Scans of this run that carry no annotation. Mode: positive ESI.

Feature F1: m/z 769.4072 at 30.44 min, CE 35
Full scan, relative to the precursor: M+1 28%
664.4177 27
557.3370 999

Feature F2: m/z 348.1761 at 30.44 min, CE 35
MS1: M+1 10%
339.7253 29
338.6983 64
331.2334 32
330.0827 213
230.1265 26
219.0905 106
216.9808 999
198.8788 23
189.0288 68

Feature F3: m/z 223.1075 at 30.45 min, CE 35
204.9330 481
177.0374 999
166.0188 567

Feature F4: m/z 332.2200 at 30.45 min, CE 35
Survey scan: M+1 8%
322.9141 186
315.1744 77
314.1403 764
308.9049 77
286.3050 31
227.0624 999
213.1642 67
200.8159 846
199.1584 59
173.0934 39

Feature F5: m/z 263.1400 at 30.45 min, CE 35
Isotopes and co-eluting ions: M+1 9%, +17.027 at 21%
253.8614 90
246.1178 32
245.1718 270
234.7944 22
217.1718 198
215.2394 108
197.1757 23
149.9466 999
119.9363 94
85.9730 349

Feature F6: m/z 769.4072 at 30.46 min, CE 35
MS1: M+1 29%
664.3795 22
557.3474 999

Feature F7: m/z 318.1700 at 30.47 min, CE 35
309.3483 999
300.1383 372
285.9153 133
282.1841 210
274.1998 106
272.2372 164
244.1393 182
201.0080 159
186.8523 403
141.0775 131

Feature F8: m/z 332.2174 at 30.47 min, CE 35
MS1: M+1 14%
325.6920 127
323.0411 999
316.8018 78
315.0147 95
314.2703 779
308.8433 132
299.7034 104
289.8409 99
227.1598 872
201.0707 553

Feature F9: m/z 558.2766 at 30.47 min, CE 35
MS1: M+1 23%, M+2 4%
541.3755 29
540.3759 47
411.2773 22
375.2888 196
374.1779 999
227.1032 32

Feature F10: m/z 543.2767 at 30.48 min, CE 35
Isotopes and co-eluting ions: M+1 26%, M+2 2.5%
534.5265 20
533.8085 23
525.3514 54
453.3010 35
438.1484 21
372.3148 31
358.2916 41
299.2310 196
245.0726 999

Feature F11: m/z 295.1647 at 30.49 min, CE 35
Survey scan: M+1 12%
286.2204 63
278.0756 47
277.1293 165
276.0959 28
271.3404 25
249.1286 98
219.9701 110
219.0222 55
182.0787 999
85.9812 156

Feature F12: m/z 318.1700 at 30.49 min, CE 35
312.1627 139
309.7556 106
308.8885 250
300.1717 999
200.9740 187
189.0888 57
187.0055 865
172.9742 57
159.0277 222
132.0400 160

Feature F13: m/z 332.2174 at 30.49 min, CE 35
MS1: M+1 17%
324.1962 55
323.2448 999
315.2571 82
314.2127 762
288.6872 58
227.0057 926
201.1080 327
200.1758 108
198.8451 57
185.0672 63

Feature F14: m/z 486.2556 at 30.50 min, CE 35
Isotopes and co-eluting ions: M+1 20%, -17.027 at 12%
477.0807 114
468.3560 98
442.4126 42
397.2852 33
385.8698 55
372.9808 41
353.1567 105
302.2309 999
298.2843 33
169.0070 57

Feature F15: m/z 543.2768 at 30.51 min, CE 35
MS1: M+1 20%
526.2637 34
525.3024 53
524.4804 21
358.2265 36
299.2321 175
245.1075 999

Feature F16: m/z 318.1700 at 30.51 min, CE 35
308.9618 999
302.0399 61
300.7680 56
300.0829 457
295.1999 72
244.2663 188
228.8320 169
226.0437 66
201.1575 56
187.1084 393

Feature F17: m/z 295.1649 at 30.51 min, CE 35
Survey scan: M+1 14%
285.6887 55
278.1035 39
277.0406 230
249.2180 145
220.0556 186
218.9454 112
199.0221 32
182.0010 999
164.9727 35
86.0069 133

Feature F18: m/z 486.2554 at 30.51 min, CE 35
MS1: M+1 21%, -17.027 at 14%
477.4992 65
476.8413 41
469.1591 51
468.2669 113
467.2616 45
397.3513 28
353.1388 80
339.3595 28
302.1181 999
168.8851 38

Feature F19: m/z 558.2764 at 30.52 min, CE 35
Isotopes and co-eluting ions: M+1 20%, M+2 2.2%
541.3500 31
540.3060 47
411.2684 23
375.2003 247
374.1815 999
227.0376 35

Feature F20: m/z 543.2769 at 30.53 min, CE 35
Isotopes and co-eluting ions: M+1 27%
534.1102 27
526.3848 27
525.3672 53
524.5444 24
438.3300 24
372.2088 20
358.2827 48
299.2537 212
245.1244 999

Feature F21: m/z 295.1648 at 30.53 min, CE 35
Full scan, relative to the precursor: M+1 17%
285.7743 69
278.2036 39
277.0916 146
276.3297 36
249.1011 72
220.0371 155
218.9710 74
182.0425 999
165.0384 35
85.9192 141

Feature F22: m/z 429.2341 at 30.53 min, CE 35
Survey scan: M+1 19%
420.5059 27
419.7029 56
411.3814 23
283.0402 77
255.1003 28
245.0949 999

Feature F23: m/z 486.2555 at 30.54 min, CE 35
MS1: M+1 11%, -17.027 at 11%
477.9767 41
477.0318 95
469.1289 20
468.2304 107
467.4401 30
442.4821 35
353.0882 66
302.2393 999
169.0559 31

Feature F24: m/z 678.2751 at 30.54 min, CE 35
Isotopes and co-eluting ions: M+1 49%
661.2991 72
660.3655 454
659.5543 143
529.3509 56
459.1688 72
432.1901 999
415.2896 168
414.2231 229
397.2379 38
247.1317 143

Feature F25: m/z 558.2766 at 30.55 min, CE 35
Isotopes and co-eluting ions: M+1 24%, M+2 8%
540.3276 45
539.3077 26
411.3024 24
374.1812 999
345.2280 64
227.0192 33

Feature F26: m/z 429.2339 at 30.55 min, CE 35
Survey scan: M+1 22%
420.9838 39
419.8574 118
411.2297 32
407.8322 29
379.9967 21
283.2350 93
255.1228 57
245.0808 999
187.0587 25

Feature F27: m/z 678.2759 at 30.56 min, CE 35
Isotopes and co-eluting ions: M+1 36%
661.2411 69
660.3439 430
659.3467 83
459.3175 52
432.2093 999
415.2321 163
414.2476 255
397.2249 50
331.2367 37
247.1517 160

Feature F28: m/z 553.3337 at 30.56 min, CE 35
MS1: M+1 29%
544.6226 50
543.7089 60
535.2993 34
444.0231 23
341.2480 999

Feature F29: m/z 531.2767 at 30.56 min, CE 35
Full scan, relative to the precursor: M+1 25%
521.6739 71
513.1973 759
495.1910 106
442.1984 999
424.3279 88
414.1758 59
400.2791 55
371.1671 156
366.3698 76
303.1566 74

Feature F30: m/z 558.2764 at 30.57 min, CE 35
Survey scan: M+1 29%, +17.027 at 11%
540.3065 42
539.3292 22
411.1762 23
374.2134 999
345.2960 39
226.9758 47

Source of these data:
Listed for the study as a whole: food metagenome, blank sample
Mass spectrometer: LTQ-FT (Thermo Fisher Scientific)
Run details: food: Natto; organism: food metagenome
Data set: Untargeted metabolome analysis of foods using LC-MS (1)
